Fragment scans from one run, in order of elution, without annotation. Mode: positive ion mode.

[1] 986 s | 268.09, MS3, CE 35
'212.079': 100 | '252.370': 7

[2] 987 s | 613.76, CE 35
'191.951': 10 | '323.312': 14 | '337.196': 14 | '450.130': 9 | '460.077': 9 | '462.681': 24 | '466.903': 54 | '473.132': 19 | '482.263': 100 | '483.175': 10 |
'487.095': 15 | '494.455': 11 | '495.809': 81 | '498.289': 25 | '539.248': 10 | '545.207': 28 | '555.906': 27 | '567.216': 37 | '568.849': 40 | '577.782': 35 |
'595.561': 20 | '596.538': 28

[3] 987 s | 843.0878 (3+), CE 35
'1817.106': 4 | '1893.013': 10 | '1898.799': 7 | '1908.429': 31 | '1948.678': 22 | '1955.531': 8 | '1957.233': 5 | '1965.357': 21 | '1967.347': 17 | '1968.820': 5 |
'1969.945': 24 | '1972.567': 7 | '1973.253': 10 | '1976.105': 7 | '1978.311': 4 | '1980.918': 31 | '1984.672': 8 | '1988.392': 26 | '1993.132': 7 | '1994.698': 100 |
'1999.097': 7 | '1999.824': 15

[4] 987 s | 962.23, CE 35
'693.155': 39 | '716.488': 100 | '787.285': 24 | '863.630': 33

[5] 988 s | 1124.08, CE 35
'888.469': 26 | '1006.312': 50 | '1106.026': 100

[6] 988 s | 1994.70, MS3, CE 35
'1872.353': 7 | '1893.611': 5 | '1907.459': 6 | '1908.159': 5 | '1909.960': 4 | '1914.147': 4 | '1916.594': 4 | '1925.202': 8 | '1952.966': 4 | '1953.636': 3 |
'1955.831': 53 | '1959.592': 3 | '1977.101': 4 | '1979.384': 5 | '1985.003': 15 | '1988.932': 5 | '1990.577': 4 | '1992.859': 100

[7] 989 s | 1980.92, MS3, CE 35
'1777.532': 47 | '1885.812': 9 | '1887.187': 12 | '1908.768': 6 | '1909.865': 43 | '1918.651': 14 | '1919.808': 79 | '1924.652': 17 | '1927.499': 88 | '1933.258': 11 |
'1938.090': 18 | '1943.126': 11 | '1952.122': 27 | '1953.502': 48 | '1954.167': 23 | '1956.400': 13 | '1957.426': 36 | '1961.792': 40 | '1963.255': 11 | '1966.746': 10 |
'1971.410': 100 | '1978.806': 49

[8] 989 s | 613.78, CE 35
'467.127': 40 | '482.308': 63 | '487.393': 24 | '495.183': 86 | '496.274': 18 | '540.941': 59 | '543.115': 41 | '545.044': 27 | '554.091': 100 | '577.222': 81 |
'580.948': 73 | '595.372': 35

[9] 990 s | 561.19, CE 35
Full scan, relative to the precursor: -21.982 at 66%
'200.925': 8 | '340.174': 98 | '369.421': 6 | '443.066': 5 | '445.072': 10 | '451.218': 3 | '460.414': 18 | '471.186': 16 | '525.000': 3 | '531.640': 3 |
'543.405': 100 | '545.307': 5

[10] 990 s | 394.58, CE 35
'193.193': 47 | '232.155': 100 | '276.072': 86 | '276.929': 31 | '294.288': 62 | '305.019': 64 | '358.052': 47 | '375.982': 82 | '377.229': 31 | '386.676': 41

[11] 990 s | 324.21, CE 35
'116.134': 3 | '224.991': 7 | '268.245': 100 | '307.121': 5

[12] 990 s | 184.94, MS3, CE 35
'166.975': 100

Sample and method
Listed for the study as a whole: food metagenome, blank sample
Instrument: LTQ-FT (Thermo Fisher Scientific)
Run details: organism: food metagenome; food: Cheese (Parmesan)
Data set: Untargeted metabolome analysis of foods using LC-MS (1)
